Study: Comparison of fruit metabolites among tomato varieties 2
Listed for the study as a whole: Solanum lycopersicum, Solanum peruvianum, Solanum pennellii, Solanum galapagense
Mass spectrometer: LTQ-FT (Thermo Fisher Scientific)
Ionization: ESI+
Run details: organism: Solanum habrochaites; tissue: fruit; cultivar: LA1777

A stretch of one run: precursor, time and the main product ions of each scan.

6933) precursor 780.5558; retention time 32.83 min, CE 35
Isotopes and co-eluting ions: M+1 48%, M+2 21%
238.269:77;411.273:233;422.262:99;425.340:68;441.173:119;454.396:257;471.385:293;476.682:408;500.522:570;502.263:233;518.227:159;520.261:883;551.040:177;552.449:50;553.407:99;556.072:95;591.246:85;597.775:214;608.345:161;646.430:90;682.374:59;690.156:150;697.358:1000;698.285:168;706.031:172;706.754:479;708.463:61;744.182:141;752.648:223;762.040:103;763.059:385

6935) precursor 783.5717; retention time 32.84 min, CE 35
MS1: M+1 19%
308.107:126;326.739:37;375.056:198;411.418:95;426.164:72;444.150:68;475.868:185;502.353:1000;503.520:562;510.376:94;520.453:693;521.229:137;533.289:179;582.492:58;585.476:88;591.212:33;598.512:58;599.504:134;600.544:227;603.474:64;635.417:490;671.364:111;723.068:137;723.726:58;754.270:68;765.843:151

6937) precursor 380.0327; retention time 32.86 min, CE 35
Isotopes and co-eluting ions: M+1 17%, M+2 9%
311.945:1000

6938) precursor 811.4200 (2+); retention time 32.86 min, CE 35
666.209:158;666.991:43;680.242:499;680.917:156;722.725:110;723.475:45;728.175:86;736.738:1000;737.497:330;788.342:165;789.193:83;792.901:37;794.140:88;801.850:31;995.372:33;1065.299:45;1066.430:103;1067.516:34;1164.451:67;1165.510:190;1166.583:65;1221.667:44;1222.655:86;1223.676:32

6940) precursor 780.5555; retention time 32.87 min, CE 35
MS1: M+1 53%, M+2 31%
223.204:115;277.975:59;349.150:164;385.196:107;406.429:146;468.128:82;493.142:156;495.904:98;500.270:862;502.481:494;510.065:82;518.127:679;520.408:269;535.408:111;537.514:201;541.424:141;545.171:260;582.463:269;586.315:101;595.383:59;597.697:92;606.128:137;618.171:123;627.781:530;629.094:108;630.247:523;641.365:179;678.391:179;680.592:157;688.157:68;697.320:1000;698.525:167;720.602:88;721.541:235;722.644:75;763.363:332

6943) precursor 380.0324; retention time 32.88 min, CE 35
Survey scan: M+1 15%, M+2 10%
311.954:1000

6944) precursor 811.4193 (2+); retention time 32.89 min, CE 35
308.172:34;666.293:159;667.091:45;680.273:542;681.002:178;722.913:138;728.625:47;736.767:1000;737.471:372;788.559:236;793.297:66;794.105:96;802.174:51;1065.503:32;1066.420:56;1067.393:32;1164.441:80;1165.487:205;1166.585:73;1222.528:92

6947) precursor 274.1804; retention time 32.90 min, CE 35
105.125:91;119.146:38;122.938:38;143.138:91;145.055:89;146.947:100;157.052:237;159.207:160;162.098:97;168.076:143;169.160:57;171.193:69;183.237:40;189.122:44;190.183:39;197.215:84;199.972:88;210.200:326;211.161:127;214.997:46;217.853:82;228.216:151;231.257:44;232.189:223;233.054:266;246.142:1000;256.106:326;256.960:72

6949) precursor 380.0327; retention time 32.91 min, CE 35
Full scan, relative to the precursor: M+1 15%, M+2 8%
311.910:1000

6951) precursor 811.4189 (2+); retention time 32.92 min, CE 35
666.199:153;666.942:31;680.237:585;681.046:110;722.788:121;723.525:48;728.542:39;736.744:1000;737.410:439;788.485:240;794.008:101;802.151:30;995.406:43;1065.414:49;1066.485:90;1164.570:88;1165.516:219;1166.570:62;1221.571:38;1222.502:80;1359.587:30

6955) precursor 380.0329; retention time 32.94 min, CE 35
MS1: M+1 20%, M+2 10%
311.919:1000

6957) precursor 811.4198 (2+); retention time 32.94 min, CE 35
666.637:78;680.424:510;722.959:119;736.897:1000;737.864:57;788.588:165;793.578:82;802.086:57;995.516:31;1065.461:32;1066.471:55;1164.630:68;1165.528:170;1166.610:57;1222.539:58
